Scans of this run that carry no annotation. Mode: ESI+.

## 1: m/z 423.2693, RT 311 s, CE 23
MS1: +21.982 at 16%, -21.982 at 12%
strong (>30%): 423.2695
medium (5-30%): 101.0709
weak (<5%): 150.0551

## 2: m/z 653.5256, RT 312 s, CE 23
strong (>30%): 184.0733
medium (5-30%): 193.2489

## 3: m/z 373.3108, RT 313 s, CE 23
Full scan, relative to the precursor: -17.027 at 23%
strong (>30%): 373.3118 100.9815 357.0688 313.9152 156.9347 104.9099 94.0770

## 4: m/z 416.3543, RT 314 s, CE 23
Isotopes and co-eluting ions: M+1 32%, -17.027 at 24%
strong (>30%): 370.2343 314.2083 296.1971 87.0440 101.9621 179.0620 299.1419 313.2071
medium (5-30%): 222.9689 88.0805

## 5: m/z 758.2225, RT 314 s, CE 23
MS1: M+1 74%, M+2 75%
strong (>30%): 299.0617 429.0884 503.1071 355.0703 415.0366 359.0280
medium (5-30%): 281.0513 239.0943 221.0848 401.2452 184.0734 225.0432 295.1033 341.0189

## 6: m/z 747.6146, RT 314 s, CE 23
strong (>30%): 184.0731 297.1602 401.2440 509.8280 343.8734 205.1790 235.1447 358.9030

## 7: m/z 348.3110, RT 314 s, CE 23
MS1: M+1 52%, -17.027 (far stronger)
strong (>30%): 58.9905 298.6857 188.1406 340.0312

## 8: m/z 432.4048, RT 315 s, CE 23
strong (>30%): 362.0253 165.9808 327.2668 317.7176 73.0653

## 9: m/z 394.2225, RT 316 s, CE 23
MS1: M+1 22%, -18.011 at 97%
strong (>30%): 160.8941

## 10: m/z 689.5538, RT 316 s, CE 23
strong (>30%): 184.0733
medium (5-30%): 73.0648 297.1592 296.8650 185.8333 536.2143 185.0761 475.9545 553.5529 184.1352

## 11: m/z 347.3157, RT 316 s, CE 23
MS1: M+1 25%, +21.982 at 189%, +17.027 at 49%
strong (>30%): 151.0970 287.7967 80.8800 212.9511 169.0549

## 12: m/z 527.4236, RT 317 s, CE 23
strong (>30%): 202.0885 205.0916 201.9724 184.0735 227.8777

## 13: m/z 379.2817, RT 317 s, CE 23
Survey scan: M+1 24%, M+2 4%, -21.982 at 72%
strong (>30%): 379.2830
weak (<5%): 73.0648

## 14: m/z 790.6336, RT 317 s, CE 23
strong (>30%): 605.5500 184.0737 198.1022
medium (5-30%): 341.1505 344.0899 189.2354

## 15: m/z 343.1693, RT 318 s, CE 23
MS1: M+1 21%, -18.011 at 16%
strong (>30%): 200.9631 305.9946 153.8177 89.0936 79.9985 298.7228

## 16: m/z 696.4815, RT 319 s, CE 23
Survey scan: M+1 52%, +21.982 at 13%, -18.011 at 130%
strong (>30%): 184.0733 664.4543 309.2784
medium (5-30%): 190.9309 228.0534 582.2227 311.2477 571.5482

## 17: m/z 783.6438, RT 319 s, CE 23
strong (>30%): 282.5437 227.9922 297.0464 401.5659 497.2500

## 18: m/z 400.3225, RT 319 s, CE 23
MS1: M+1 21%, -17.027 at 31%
strong (>30%): 62.0011 164.2154 134.1171 288.1972 222.9995 157.0513 84.9896

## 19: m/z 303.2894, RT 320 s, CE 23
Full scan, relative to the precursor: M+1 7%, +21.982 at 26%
strong (>30%): 237.1334 278.2655 176.9098

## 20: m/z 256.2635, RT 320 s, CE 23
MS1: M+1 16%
strong (>30%): 256.2633

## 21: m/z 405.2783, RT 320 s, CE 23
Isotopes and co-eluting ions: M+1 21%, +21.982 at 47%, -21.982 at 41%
strong (>30%): 405.2782
weak (<5%): 56.7215 103.8014 110.5192 60.2298 66.2026 138.4042 204.8439 200.2104 84.2192

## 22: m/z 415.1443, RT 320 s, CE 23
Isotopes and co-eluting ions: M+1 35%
strong (>30%): 415.1439
weak (<5%): 119.0854 165.0190 313.2038 319.7693

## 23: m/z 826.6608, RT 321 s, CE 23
strong (>30%): 184.0738 159.1015 481.5520 353.1728 152.1122

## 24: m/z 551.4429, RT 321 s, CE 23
strong (>30%): 184.0736 305.7310 423.8067 246.0248 531.9076 187.0412 306.3702 371.3298 251.3070

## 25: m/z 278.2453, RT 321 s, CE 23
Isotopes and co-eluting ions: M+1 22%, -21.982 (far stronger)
strong (>30%): 278.2449
medium (5-30%): 266.8269 192.0941 129.8904 137.8349 51.9885

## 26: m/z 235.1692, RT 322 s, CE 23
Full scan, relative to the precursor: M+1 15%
strong (>30%): 235.1692
weak (<5%): 235.2057 235.1143 235.2423

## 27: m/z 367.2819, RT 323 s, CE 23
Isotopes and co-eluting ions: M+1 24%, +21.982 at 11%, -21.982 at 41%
strong (>30%): 367.2817
weak (<5%): 325.3477 280.0179 142.1240 174.8277 344.2439 143.1595 236.7547

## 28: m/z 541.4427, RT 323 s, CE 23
strong (>30%): 353.1740 117.9342 57.9708 379.0953 84.0686 468.9376

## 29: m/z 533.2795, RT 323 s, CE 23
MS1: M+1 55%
strong (>30%): 533.2792
weak (<5%): 348.4110 519.3452 93.1260 494.1158 435.3364 147.8348 313.1743

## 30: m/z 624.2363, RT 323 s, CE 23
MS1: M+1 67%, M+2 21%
strong (>30%): 184.0736 73.0647 267.1728 73.9103 130.0156 352.2146 221.0842 123.9172 405.1982

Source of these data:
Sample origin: Homo sapiens
Instrument: Thermo Orbitrap Exploris 240
Study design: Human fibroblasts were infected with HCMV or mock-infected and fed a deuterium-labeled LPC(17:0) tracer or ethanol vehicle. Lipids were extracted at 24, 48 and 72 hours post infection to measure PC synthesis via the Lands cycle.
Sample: material: cultured fibroblast cells; treatment: HCMV infection (TB40/E-GFP); time: 48 hours post infection; strain: HFF-hTERT fibroblasts; chromatography: Reversed phase; Phenomenex Kinetex C18 (100 x 2.1mm,2.6um)
Data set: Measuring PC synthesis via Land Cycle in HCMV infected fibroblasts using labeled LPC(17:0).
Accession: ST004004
